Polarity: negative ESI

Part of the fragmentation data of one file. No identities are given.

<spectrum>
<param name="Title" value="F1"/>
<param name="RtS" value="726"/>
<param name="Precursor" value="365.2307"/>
<peak_mz>299.2501 298.2465 297.2433 296.2396</peak_mz>
<height>3 19 100 1</height>
</spectrum>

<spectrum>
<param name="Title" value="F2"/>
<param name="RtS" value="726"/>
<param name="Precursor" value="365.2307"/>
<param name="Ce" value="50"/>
<peak_mz>365.2317 319.2259 299.2508 298.2441 297.2439 279.2386 171.1033 44.9977</peak_mz>
<height>31 8 3 13 100 1 2 3</height>
</spectrum>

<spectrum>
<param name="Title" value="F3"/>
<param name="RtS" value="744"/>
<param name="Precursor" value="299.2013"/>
<peak_mz>299.2010</peak_mz>
<height>100</height>
</spectrum>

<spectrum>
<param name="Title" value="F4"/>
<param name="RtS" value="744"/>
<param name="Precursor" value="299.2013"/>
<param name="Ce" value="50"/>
<peak_mz>299.2018</peak_mz>
<height>100</height>
</spectrum>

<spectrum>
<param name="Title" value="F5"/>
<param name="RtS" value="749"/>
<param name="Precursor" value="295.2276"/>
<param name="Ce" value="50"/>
<peak_mz>295.2278</peak_mz>
<height>100</height>
</spectrum>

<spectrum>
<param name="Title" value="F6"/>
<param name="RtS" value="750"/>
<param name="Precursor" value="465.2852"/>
<peak_mz>465.2849</peak_mz>
<height>100</height>
</spectrum>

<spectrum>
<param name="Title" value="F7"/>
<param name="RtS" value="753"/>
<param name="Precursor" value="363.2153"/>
<peak_mz>363.2148</peak_mz>
<height>100</height>
</spectrum>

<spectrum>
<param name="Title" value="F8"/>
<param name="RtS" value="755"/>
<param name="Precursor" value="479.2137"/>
<peak_mz>441.2089 440.2058 374.2237 373.2214 372.2184</peak_mz>
<height>6 21 4 22 100</height>
</spectrum>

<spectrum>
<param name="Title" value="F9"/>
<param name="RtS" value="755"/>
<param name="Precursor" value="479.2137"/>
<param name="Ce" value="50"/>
<peak_mz>412.2070 395.2048 394.1988 383.2015 382.2002 372.2198 365.1930 364.2102 364.1888 342.2059 341.1997 326.1744 313.2002 312.1619 190.0504 152.9953 139.0292</peak_mz>
<height>5 8 49 5 27 13 17 4 100 6 9 4 2 2 3 2 3</height>
</spectrum>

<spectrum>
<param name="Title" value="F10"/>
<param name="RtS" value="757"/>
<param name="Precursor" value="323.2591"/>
<peak_mz>323.2584</peak_mz>
<height>100</height>
</spectrum>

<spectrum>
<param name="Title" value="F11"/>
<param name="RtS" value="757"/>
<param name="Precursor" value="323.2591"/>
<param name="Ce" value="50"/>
<peak_mz>323.2583 305.2477 199.1372</peak_mz>
<height>100 34 6</height>
</spectrum>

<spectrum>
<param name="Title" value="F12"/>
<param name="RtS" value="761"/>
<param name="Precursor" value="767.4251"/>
<peak_mz>767.4255 508.1931 491.3390 479.2162 441.2089 440.2058 374.2237 373.2214 372.2184</peak_mz>
<height>19 3 4 3 6 21 4 22 100</height>
</spectrum>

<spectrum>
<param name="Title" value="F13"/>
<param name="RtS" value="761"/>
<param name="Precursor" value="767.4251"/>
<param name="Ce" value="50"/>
<peak_mz>767.4252 374.2227 373.2213 372.2422 372.2178 343.2111 342.2070 298.2175</peak_mz>
<height>83 2 24 1 100 8 32 2</height>
</spectrum>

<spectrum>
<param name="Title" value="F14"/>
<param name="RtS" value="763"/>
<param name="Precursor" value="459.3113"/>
<peak_mz>459.3119</peak_mz>
<height>100</height>
</spectrum>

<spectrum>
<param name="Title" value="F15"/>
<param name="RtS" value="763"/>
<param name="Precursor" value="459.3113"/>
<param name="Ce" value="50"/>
<peak_mz>459.3109 399.2373 398.2329 397.3141 356.2250 323.2740</peak_mz>
<height>100 3 11 2 1 13</height>
</spectrum>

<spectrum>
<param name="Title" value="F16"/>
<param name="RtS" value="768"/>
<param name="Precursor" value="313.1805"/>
<peak_mz>313.1807</peak_mz>
<height>100</height>
</spectrum>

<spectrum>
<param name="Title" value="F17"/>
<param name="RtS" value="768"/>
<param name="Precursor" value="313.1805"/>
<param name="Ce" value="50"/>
<peak_mz>313.1812 299.1590 298.1581</peak_mz>
<height>100 9 50</height>
</spectrum>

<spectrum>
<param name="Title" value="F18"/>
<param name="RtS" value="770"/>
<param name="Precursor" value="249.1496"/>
<peak_mz>249.1494</peak_mz>
<height>100</height>
</spectrum>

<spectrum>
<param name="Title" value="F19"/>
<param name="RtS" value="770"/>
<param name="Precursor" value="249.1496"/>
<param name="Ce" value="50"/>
<peak_mz>249.1490 205.1588</peak_mz>
<height>100 26</height>
</spectrum>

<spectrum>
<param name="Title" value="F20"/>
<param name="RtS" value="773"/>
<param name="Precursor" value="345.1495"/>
<peak_mz>345.1492</peak_mz>
<height>100</height>
</spectrum>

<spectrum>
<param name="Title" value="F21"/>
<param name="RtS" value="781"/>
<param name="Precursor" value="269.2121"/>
<peak_mz>269.2129</peak_mz>
<height>100</height>
</spectrum>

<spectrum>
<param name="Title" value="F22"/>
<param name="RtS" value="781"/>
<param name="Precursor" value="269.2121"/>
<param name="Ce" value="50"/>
<peak_mz>269.2125 226.2274 225.2226</peak_mz>
<height>100 11 80</height>
</spectrum>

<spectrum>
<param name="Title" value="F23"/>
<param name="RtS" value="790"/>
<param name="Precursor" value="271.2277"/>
<peak_mz>271.2276</peak_mz>
<height>100</height>
</spectrum>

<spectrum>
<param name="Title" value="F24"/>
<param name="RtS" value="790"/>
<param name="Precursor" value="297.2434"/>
<peak_mz>297.2434</peak_mz>
<height>100</height>
</spectrum>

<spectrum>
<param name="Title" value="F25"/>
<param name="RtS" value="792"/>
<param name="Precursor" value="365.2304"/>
<peak_mz>365.2303</peak_mz>
<height>100</height>
</spectrum>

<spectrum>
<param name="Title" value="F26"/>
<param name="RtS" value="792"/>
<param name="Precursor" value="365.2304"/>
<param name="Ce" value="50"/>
<peak_mz>365.2319 298.2474 297.2433</peak_mz>
<height>19 9 100</height>
</spectrum>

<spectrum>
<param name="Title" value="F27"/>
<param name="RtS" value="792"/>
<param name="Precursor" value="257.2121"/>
<peak_mz>257.2121</peak_mz>
<height>100</height>
</spectrum>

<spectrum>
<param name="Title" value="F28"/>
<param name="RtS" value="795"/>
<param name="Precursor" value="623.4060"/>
<peak_mz>623.4016</peak_mz>
<height>100</height>
</spectrum>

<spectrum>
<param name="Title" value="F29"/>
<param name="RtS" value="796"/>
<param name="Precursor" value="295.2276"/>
<peak_mz>295.2277</peak_mz>
<height>100</height>
</spectrum>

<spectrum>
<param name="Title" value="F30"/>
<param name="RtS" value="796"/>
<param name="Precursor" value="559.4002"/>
<peak_mz>559.4004</peak_mz>
<height>100</height>
</spectrum>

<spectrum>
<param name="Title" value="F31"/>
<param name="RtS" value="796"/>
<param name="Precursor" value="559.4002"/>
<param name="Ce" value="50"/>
<peak_mz>559.3997 175.0399 160.0161</peak_mz>
<height>100 18 2</height>
</spectrum>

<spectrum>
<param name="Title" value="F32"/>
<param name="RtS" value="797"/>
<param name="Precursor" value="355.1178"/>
<peak_mz>355.1185</peak_mz>
<height>100</height>
</spectrum>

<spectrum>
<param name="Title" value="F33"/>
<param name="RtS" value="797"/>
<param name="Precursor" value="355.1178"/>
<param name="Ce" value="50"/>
<peak_mz>355.1180 340.0944 325.0711</peak_mz>
<height>100 46 13</height>
</spectrum>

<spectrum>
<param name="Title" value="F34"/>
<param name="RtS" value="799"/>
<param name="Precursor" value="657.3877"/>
<peak_mz>657.3874</peak_mz>
<height>100</height>
</spectrum>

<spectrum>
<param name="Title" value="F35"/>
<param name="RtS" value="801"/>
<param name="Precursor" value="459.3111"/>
<peak_mz>459.3114</peak_mz>
<height>100</height>
</spectrum>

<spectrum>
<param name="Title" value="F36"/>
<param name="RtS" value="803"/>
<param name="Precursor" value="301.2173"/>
<peak_mz>301.2178</peak_mz>
<height>100</height>
</spectrum>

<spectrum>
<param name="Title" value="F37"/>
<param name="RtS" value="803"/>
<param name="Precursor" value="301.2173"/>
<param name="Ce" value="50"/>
<peak_mz>301.2187</peak_mz>
<height>100</height>
</spectrum>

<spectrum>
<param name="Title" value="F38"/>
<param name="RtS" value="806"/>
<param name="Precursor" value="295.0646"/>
<peak_mz>295.0641</peak_mz>
<height>100</height>
</spectrum>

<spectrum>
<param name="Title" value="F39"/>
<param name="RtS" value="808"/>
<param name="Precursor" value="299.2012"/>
<peak_mz>299.2013</peak_mz>
<height>100</height>
</spectrum>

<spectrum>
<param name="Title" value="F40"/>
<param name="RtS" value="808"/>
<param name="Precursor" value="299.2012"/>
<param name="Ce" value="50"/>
<peak_mz>299.2017 255.2144</peak_mz>
<height>100 2</height>
</spectrum>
